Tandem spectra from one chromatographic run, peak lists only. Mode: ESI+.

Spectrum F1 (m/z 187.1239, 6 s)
187.125 100
60.090 8
88.021 8
145.099 8
55.054 4
60.083 4
127.081 4
127.089 4
127.101 4

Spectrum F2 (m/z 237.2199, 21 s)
195.109 100
158.993 70
195.030 70
195.042 70
195.917 70
195.951 70
219.048 70

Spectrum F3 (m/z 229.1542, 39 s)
229.156 100
229.151 61
170.083 8
58.067 4
59.061 4
127.092 4
142.086 4
143.098 4
145.026 4
150.928 4
155.063 4
156.101 4
169.060 4

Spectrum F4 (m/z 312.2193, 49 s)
312.221 100
263.233 40
295.259 33
295.276 33
245.227 20

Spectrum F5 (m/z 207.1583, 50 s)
207.157 100
207.161 85
89.060 20
146.917 15
151.093 15
101.094 10
125.058 10
125.109 10
133.081 10
151.023 10

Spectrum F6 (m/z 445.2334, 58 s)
445.236 100
445.230 77
59.065 18
59.061 14
59.070 11
362.920 11
59.074 7
341.020 7
73.047 4
84.087 4
220.972 4
340.975 4
384.808 4

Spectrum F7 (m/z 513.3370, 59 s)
513.337 100
513.343 68
184.067 8
356.889 4
368.136 4
388.214 4
392.869 4
425.970 4
428.055 4
428.836 4
430.279 4
437.377 4
451.931 4

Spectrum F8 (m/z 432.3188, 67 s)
432.318 100
415.214 23
396.292 19
415.200 19
415.205 13
415.223 13
414.308 10
415.260 10

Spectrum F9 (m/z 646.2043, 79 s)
646.213 100
646.206 78
646.195 69
629.184 28
629.177 18
629.156 13
629.191 13
159.103 4

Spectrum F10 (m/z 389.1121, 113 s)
297.080 100
389.107 86
223.064 62
389.116 62
223.068 57
297.087 57
223.056 43
281.047 38
149.043 29
223.052 29
167.054 24
281.057 24
297.095 24
149.050 19
281.035 14

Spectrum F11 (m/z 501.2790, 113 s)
501.281 100
501.275 75
360.265 15
483.266 15
62.061 5
186.129 5
418.207 5
424.169 5
442.185 5
443.356 5
457.008 5
458.235 5

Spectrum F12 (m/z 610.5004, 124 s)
610.493 100
593.487 80
355.058 61
355.066 61
575.459 61
575.479 61
593.469 61
281.053 39

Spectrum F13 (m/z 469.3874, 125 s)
469.394 100
469.388 81
469.382 63
433.368 31
433.359 26
415.364 22
433.382 22
367.353 18
415.344 13
451.387 13
349.349 9

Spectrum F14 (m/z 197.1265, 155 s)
197.128 100
113.034 19
155.078 19
155.082 19
152.924 14
137.905 9
155.073 9
58.071 5

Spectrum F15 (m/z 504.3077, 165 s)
504.310 100
504.300 83
486.293 10
486.309 10
486.318 10
363.288 8
363.283 6
487.291 4
363.278 4
62.062 2

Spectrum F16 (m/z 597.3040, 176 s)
496.337 100
597.303 89
597.310 67
496.347 66
496.325 55
535.296 22
537.285 22
562.500 22
567.302 22

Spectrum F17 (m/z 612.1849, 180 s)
612.180 100
612.190 90
595.487 63
595.497 47
577.466 26
279.241 16

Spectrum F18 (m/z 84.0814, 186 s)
84.081 100
84.078 74
84.088 32
84.090 21
83.880 11
84.040 5
84.113 5

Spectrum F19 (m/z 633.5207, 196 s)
633.519 100
633.526 52
633.512 38
59.069 9
573.409 9
552.266 5
571.198 5

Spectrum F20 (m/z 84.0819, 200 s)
84.081 100
84.039 7
84.112 3

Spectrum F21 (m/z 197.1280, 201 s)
197.127 100
197.131 50
155.080 25
113.033 15
113.039 15
152.921 15
112.076 10
169.113 10
68.013 5

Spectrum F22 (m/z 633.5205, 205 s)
633.512 100
633.519 100
633.526 87
59.059 4
59.071 4
327.226 4
420.789 4
427.680 4
437.929 4
473.270 4
549.046 4
560.283 4
571.648 4
572.847 4
573.128 4
574.414 4
589.201 4

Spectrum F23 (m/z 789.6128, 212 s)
789.611 100
789.623 65
71.088 5
727.834 5
727.902 5
745.736 5

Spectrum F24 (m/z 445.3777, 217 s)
445.383 100
59.064 76
429.081 76
341.028 49
59.059 24

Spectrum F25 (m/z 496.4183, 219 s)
496.419 100
184.074 33
409.168 33
479.402 33
88.116 16

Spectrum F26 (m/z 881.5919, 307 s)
881.604 100
881.592 64
881.583 61
776.137 7
473.836 3

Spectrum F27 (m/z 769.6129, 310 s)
769.616 100
769.624 48
359.145 5

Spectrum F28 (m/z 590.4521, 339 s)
590.451 100
590.458 73
590.444 69
115.076 4
323.971 4
408.862 4
466.976 4
503.023 4
505.225 4
505.946 4
528.765 4
528.898 4
529.720 4
535.453 4
537.229 4
546.844 4
546.924 4

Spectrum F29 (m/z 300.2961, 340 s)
283.176 100
283.169 75
133.088 15
89.059 10
177.114 10
239.152 10
240.989 10
283.269 10
283.300 5

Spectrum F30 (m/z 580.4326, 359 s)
580.430 100
545.493 6
184.083 3
493.008 3

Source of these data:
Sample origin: Homo sapiens
Preparation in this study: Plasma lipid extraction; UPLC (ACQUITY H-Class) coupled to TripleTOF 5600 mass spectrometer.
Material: plasma
Clinical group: healthy control
Title: Comparable plasma lipid changes in patients with high-grade cervical intraepithelial neoplasia and patients with cervical cancer
